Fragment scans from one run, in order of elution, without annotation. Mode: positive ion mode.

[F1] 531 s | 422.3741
Strong, above 25% of base peak: m/z 390.348 391.351 422.378
Medium, 5-25%: m/z 109.099 114.065 319.311 406.307
Weak, below 5%: m/z 320.316 362.313 420.396

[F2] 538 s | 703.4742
Strong, above 25% of base peak: m/z 703.475
Medium, 5-25%: m/z 184.073
Weak, below 5%: m/z 335.222 336.226 365.300 391.245 392.250 700.518 701.480

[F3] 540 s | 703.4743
Strong, above 25% of base peak: m/z 703.474
Medium, 5-25%: m/z 184.075
Weak, below 5%: m/z 185.074 335.218 339.285 365.297 391.247 418.332 419.331 701.472

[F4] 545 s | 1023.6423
Strong, above 25% of base peak: m/z 1023.636
Weak, below 5%: m/z 292.200 349.201 697.427 698.431 713.420 714.424 782.563 783.579 1020.685

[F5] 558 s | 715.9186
Strong, above 25% of base peak: m/z 126.054 138.056 144.065 186.076 204.087 264.270 520.509
Medium, 5-25%: m/z 184.074 265.271 577.520

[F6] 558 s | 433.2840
Strong, above 25% of base peak: m/z 386.317 387.322
Medium, 5-25%: m/z 188.107 216.135 375.208 414.309 433.282
Weak, below 5%: m/z 178.095 377.227 388.316

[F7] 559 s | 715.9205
Strong, above 25% of base peak: m/z 126.055 144.065 184.074 186.076 204.087 264.269 520.509 577.519
Medium, 5-25%: m/z 265.273 575.502

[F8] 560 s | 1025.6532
Strong, above 25% of base peak: m/z 1025.652
Weak, below 5%: m/z 273.188 291.195 349.204 699.440 700.443 713.422 714.428 782.571 1021.696

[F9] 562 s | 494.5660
Strong, above 25% of base peak: m/z 494.567
Medium, 5-25%: m/z 298.257
Weak, below 5%: m/z 120.080 166.086 206.064 240.268 299.260 388.317 491.332 492.332

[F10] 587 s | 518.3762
Strong, above 25% of base peak: m/z 361.193 362.196 417.256 473.317
Medium, 5-25%: m/z 305.131 306.134 418.260 474.321
Weak, below 5%: m/z 249.069 363.199

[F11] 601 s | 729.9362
Strong, above 25% of base peak: m/z 126.054 144.064 184.073 186.076 204.086 264.268 548.540
Medium, 5-25%: m/z 138.056 549.543 591.536

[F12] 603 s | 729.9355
Strong, above 25% of base peak: m/z 126.055 138.055 144.065 184.073 186.076 204.087 264.268 265.273 548.539
Medium, 5-25%: m/z 549.543

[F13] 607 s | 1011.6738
Strong, above 25% of base peak: m/z 1011.672
Weak, below 5%: m/z 291.195 349.200 389.909 405.906 536.499 685.463 686.462 713.419 808.585

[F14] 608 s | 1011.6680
Strong, above 25% of base peak: m/z 1011.674
Medium, 5-25%: m/z 405.908
Weak, below 5%: m/z 264.265 291.203 349.197 389.907 406.910 518.495 685.458 808.581

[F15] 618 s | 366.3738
Strong, above 25% of base peak: m/z 83.085 97.103 121.101 128.109 135.119 144.136 163.151 331.336 349.354 366.378

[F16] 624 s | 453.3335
Strong, above 25% of base peak: m/z 187.036 453.333
Medium, 5-25%: m/z 188.040 434.336

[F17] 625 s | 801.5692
Strong, above 25% of base peak: m/z 184.073 801.571
Medium, 5-25%: m/z 227.202 228.204
Weak, below 5%: m/z 146.982 185.078 341.298 615.511 798.560 799.559

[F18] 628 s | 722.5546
Strong, above 25% of base peak: m/z 722.554
Medium, 5-25%: m/z 184.075
Weak, below 5%: m/z 282.280 283.283 339.284 539.515 719.484 719.555 720.470 720.556

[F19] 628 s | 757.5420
Strong, above 25% of base peak: m/z 184.074 757.541
Medium, 5-25%: m/z 227.201
Weak, below 5%: m/z 185.076 228.205 575.498 601.516 617.539 618.513 619.476

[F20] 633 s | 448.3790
Strong, above 25% of base peak: m/z 196.096 448.378
Medium, 5-25%: m/z 139.075 150.096 178.083 187.035

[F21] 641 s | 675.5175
Strong, above 25% of base peak: m/z 675.517
Medium, 5-25%: m/z 673.509
Weak, below 5%: m/z 184.075 203.054 321.234 377.270 549.312 575.505 605.377 661.439

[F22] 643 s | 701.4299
Strong, above 25% of base peak: m/z 701.431
Medium, 5-25%: m/z 184.074 203.054 698.991 699.514
Weak, below 5%: m/z 339.288 462.309 600.499 603.532 698.482

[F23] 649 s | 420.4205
Strong, above 25% of base peak: m/z 420.420
Medium, 5-25%: m/z 196.171 292.297 294.279 308.299 336.330 346.350 362.380 418.394
Weak, below 5%: m/z 280.311

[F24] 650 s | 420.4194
Strong, above 25% of base peak: m/z 420.420
Medium, 5-25%: m/z 135.115 151.074 152.080 153.051 268.266 292.302 294.282 362.374 418.406

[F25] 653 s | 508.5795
Strong, above 25% of base peak: m/z 508.582
Medium, 5-25%: m/z 203.055

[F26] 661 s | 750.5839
Strong, above 25% of base peak: m/z 750.584
Weak, below 5%: m/z 184.074

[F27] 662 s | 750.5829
Strong, above 25% of base peak: m/z 750.584
Weak, below 5%: m/z 184.073 264.266 577.518 588.534

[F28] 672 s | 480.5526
Strong, above 25% of base peak: m/z 480.550
Weak, below 5%: m/z 135.006

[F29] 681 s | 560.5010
Strong, above 25% of base peak: m/z 560.501
Weak, below 5%: m/z 559.444 559.522

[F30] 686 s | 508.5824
Strong, above 25% of base peak: m/z 508.581
Weak, below 5%: m/z 256.268 284.337 474.445 506.533 506.562

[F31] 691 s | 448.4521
Strong, above 25% of base peak: m/z 448.452
Medium, 5-25%: m/z 196.172 320.329 321.335 322.315
Weak, below 5%: m/z 238.216 323.311 324.323 336.324 338.337

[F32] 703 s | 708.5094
Strong, above 25% of base peak: m/z 495.267 551.328 552.332 607.391 608.394 663.453 664.454
Medium, 5-25%: m/z 439.202 496.269 665.458

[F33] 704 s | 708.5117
Strong, above 25% of base peak: m/z 495.266 551.329 552.331 607.391 608.395 663.453 664.456
Medium, 5-25%: m/z 439.203 496.270 665.459

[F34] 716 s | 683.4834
Strong, above 25% of base peak: m/z 615.495 616.500
Medium, 5-25%: m/z 617.503
Weak, below 5%: m/z 90.976 325.214 607.389 615.378 616.417 618.507

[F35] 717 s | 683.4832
Strong, above 25% of base peak: m/z 615.495 616.500
Medium, 5-25%: m/z 617.502
Weak, below 5%: m/z 90.975

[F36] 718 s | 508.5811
Strong, above 25% of base peak: m/z 508.580
Weak, below 5%: m/z 256.299

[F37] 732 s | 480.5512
Strong, above 25% of base peak: m/z 480.551
Weak, below 5%: m/z 436.489

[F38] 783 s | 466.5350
Strong, above 25% of base peak: m/z 466.535
Medium, 5-25%: m/z 464.512

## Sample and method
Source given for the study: food metagenome
Acquired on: maXis
Preparation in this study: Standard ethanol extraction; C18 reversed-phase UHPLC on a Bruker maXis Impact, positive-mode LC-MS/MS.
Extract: ethanol
Material: chicken and gravy baby food
Method: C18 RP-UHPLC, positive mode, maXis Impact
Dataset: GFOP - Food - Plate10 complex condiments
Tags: Global FoodOmics, GFOP, food, complex, condiment, metabolome
Accession: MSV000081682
